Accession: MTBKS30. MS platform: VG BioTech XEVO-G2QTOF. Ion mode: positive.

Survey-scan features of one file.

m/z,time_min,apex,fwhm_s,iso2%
158.082,2.86,7.3e2,3,-
674.154,2.87,8.8e2,3,-
658.154,2.87,7.8e2,3,-
556.282,2.87,8.3e2,1,-
453.639,2.88,7.6e2,1,-
550.285,2.88,1.5e3,2,-
556.273,2.88,8.2e2,1,-
207.103,2.88,6.8e2,4,-
205.093,2.88,1.7e3,3,-
178.058,2.88,1.6e3,3,-
508.217,2.88,1.0e3,2,11
660.186,2.89,6.2e2,1,-
550.297,2.90,6.8e2,1,-
658.165,2.90,6.5e2,1,-
660.163,2.90,1.0e3,1,-
455.148,2.90,6.6e2,1,-
222.117,2.90,1.5e3,3,-
266.157,2.90,7.8e2,2,-
410.030,2.90,7.3e2,2,-
146.060,2.90,6.7e2,2,-
660.173,2.91,1.1e3,0,-
438.136,2.91,7.6e2,1,-
660.169,2.91,9.3e2,4,-
266.161,2.91,7.6e2,1,-
774.240,2.91,6.9e2,0,-
453.640,2.92,1.2e3,3,-
658.158,2.92,8.0e2,1,-
454.646,2.92,1.1e3,5,-
627.152,2.92,6.4e2,2,-
137.060,2.93,2.3e3,3,-
775.228,2.93,8.4e2,2,-
461.191,2.93,9.9e2,4,-
183.066,2.94,7.8e2,1,-
183.064,2.94,6.9e2,2,-
454.651,2.95,6.8e2,1,-
494.169,2.95,6.3e2,1,-
130.967,2.95,7.2e2,5,-
490.175,2.96,1.0e3,4,-
438.137,2.96,8.9e2,1,-
158.962,2.97,1.8e3,11,-
319.152,2.97,2.0e3,1,-
460.160,2.97,7.2e2,3,-
438.140,2.97,1.2e3,3,-
603.219,2.98,6.5e2,3,-
235.146,2.98,7.1e2,3,-
454.643,2.99,7.6e2,2,-
319.154,3.00,9.5e2,1,-
319.149,3.01,6.9e2,2,-
480.186,3.01,1.2e3,2,-
265.155,3.03,1.5e3,3,-
207.101,3.03,8.5e2,1,-
207.063,3.03,8.4e2,2,-
502.253,3.03,7.2e2,1,-
450.111,3.03,1.3e3,2,-
479.172,3.03,8.4e2,3,-
595.167,3.04,1.7e3,2,-
383.097,3.04,8.6e2,1,-
480.191,3.04,7.8e2,1,-
339.107,3.04,8.7e2,1,-
165.055,3.04,7.2e2,2,-
193.050,3.04,1.9e3,2,-
207.104,3.04,6.5e2,2,-
595.156,3.05,8.1e2,1,-
339.111,3.05,7.3e2,1,-
354.093,3.06,1.1e3,1,-
309.092,3.07,1.1e3,4,-
1116.213,3.07,9.7e2,1,-
401.163,3.07,8.6e2,3,-
190.050,3.07,7.6e2,3,-
506.202,3.07,9.2e2,3,-
1116.181,3.07,7.0e2,1,-
762.112,3.07,7.2e2,1,-
337.092,3.08,1.8e3,3,-
449.101,3.08,1.2e3,1,-
468.099,3.08,6.8e2,1,-
175.149,3.08,1.1e3,2,-
707.185,3.08,8.4e2,2,-
1118.208,3.08,7.1e2,1,-
736.157,3.08,1.3e3,3,-
558.110,3.08,8.5e2,3,-
135.045,3.08,6.5e2,3,-
169.050,3.09,9.6e2,3,-
611.153,3.09,7.9e2,1,-
145.029,3.09,1.8e3,3,-
1117.209,3.09,1.2e3,3,-
179.034,3.09,1.0e3,5,-
601.090,3.09,8.9e2,3,-
560.602,3.09,8.9e2,1,-
558.614,3.09,7.3e2,1,-
478.178,3.10,7.4e2,1,-
394.056,3.10,7.2e2,1,-
468.096,3.10,1.4e3,4,-
270.005,3.10,7.4e2,1,-
551.124,3.10,6.5e2,3,-
762.102,3.11,7.8e2,4,-
337.094,3.11,9.6e2,1,-
560.104,3.12,9.1e2,1,-
365.069,3.12,9.3e2,2,-
595.164,3.15,2.1e3,3,-
468.214,3.15,1.6e3,3,-
365.064,3.15,1.1e3,3,-
344.136,3.15,9.8e2,3,-
340.195,3.15,9.0e2,1,-
438.141,3.15,7.1e2,1,-
219.150,3.16,1.4e3,4,-
322.124,3.16,7.0e2,2,-
919.267,3.16,6.9e2,4,-
478.170,3.17,9.9e2,3,-
612.172,3.18,7.2e2,1,-
336.133,3.19,7.3e2,2,-
131.086,3.20,1.5e3,3,-
149.096,3.20,8.2e2,3,-
461.192,3.20,6.7e2,2,-
434.240,3.20,1.0e3,3,-
427.137,3.21,1.7e3,3,-
474.175,3.21,9.1e2,2,-
368.106,3.21,6.4e2,1,-
407.075,3.22,9.9e2,2,-
438.142,3.22,7.0e2,1,-
195.066,3.22,1.4e3,3,-
163.079,3.23,7.6e2,2,-
131.084,3.23,7.2e2,1,-
504.244,3.25,7.8e2,2,-
210.124,3.25,6.3e2,1,-
217.156,3.25,7.9e2,2,-
456.073,3.26,1.2e3,3,-
279.138,3.26,1.7e3,2,-
448.218,3.27,1.3e3,3,-
442.118,3.27,8.3e2,2,-
210.121,3.27,8.3e2,2,-
138.092,3.27,6.8e2,2,-
138.090,3.27,6.3e2,2,-
121.065,3.27,1.6e3,3,-
295.103,3.27,1.3e3,3,-
457.082,3.28,6.7e2,1,-
508.121,3.28,7.5e2,1,-
480.187,3.29,1.2e3,3,-
374.143,3.30,9.2e2,1,-
460.165,3.30,6.3e2,1,-
395.076,3.30,1.8e3,1,16
410.031,3.30,6.5e2,1,-
374.145,3.31,1.3e3,2,-
314.076,3.31,6.7e2,1,-
196.071,3.31,8.9e2,2,-
395.074,3.31,2.2e3,3,-
441.122,3.31,8.4e2,1,-
420.186,3.31,6.7e2,1,-
355.104,3.32,7.4e2,3,-
249.096,3.32,9.9e2,2,-
608.294,3.32,8.5e2,3,-
351.161,3.34,1.0e3,2,-
228.132,3.34,7.3e2,1,-
442.093,3.36,8.0e2,2,-
443.102,3.36,6.6e2,2,-
149.097,3.36,6.5e2,3,-
427.139,3.36,2.3e3,4,-
228.131,3.37,8.9e2,1,-
442.087,3.37,6.8e2,1,-
191.108,3.37,2.0e3,3,-
175.148,3.37,7.6e2,2,-
504.272,3.37,6.5e2,1,-
167.108,3.37,8.8e2,4,-
197.118,3.37,8.2e2,3,-
228.135,3.38,9.1e2,2,-
624.283,3.38,1.4e3,2,13
606.279,3.39,7.2e2,3,-
209.155,3.39,1.5e3,3,-
193.071,3.39,9.7e2,3,-
384.103,3.40,9.4e2,2,-
354.093,3.40,8.3e2,3,-
249.096,3.40,8.0e2,1,-
393.060,3.40,2.3e3,2,-
181.050,3.40,1.4e3,3,-
470.231,3.40,7.2e2,4,-
385.114,3.40,1.7e3,2,-
449.041,3.40,1.1e3,3,-
398.144,3.41,7.8e2,2,-
391.043,3.41,1.5e3,3,-
207.066,3.41,7.2e2,1,-
435.221,3.42,6.2e2,2,-
449.036,3.42,6.7e2,1,-
434.218,3.42,2.4e3,3,-
207.064,3.43,7.2e2,1,-
149.024,3.43,7.0e2,4,-
355.110,3.44,8.4e2,1,-
603.222,3.44,7.8e2,3,-
130.967,3.45,6.4e2,9,-
135.082,3.46,7.2e2,4,-
219.175,3.46,1.2e3,3,-
201.165,3.47,1.2e3,3,-
211.134,3.47,1.7e3,3,-
207.103,3.47,7.4e2,1,-
387.201,3.47,6.3e2,3,-
329.107,3.48,1.8e3,3,-
421.148,3.48,1.7e3,2,-
428.250,3.48,6.8e2,3,28
400.220,3.48,1.3e3,2,-
594.142,3.49,8.7e2,1,-
148.048,3.50,7.4e2,2,-
594.149,3.51,7.7e2,1,-
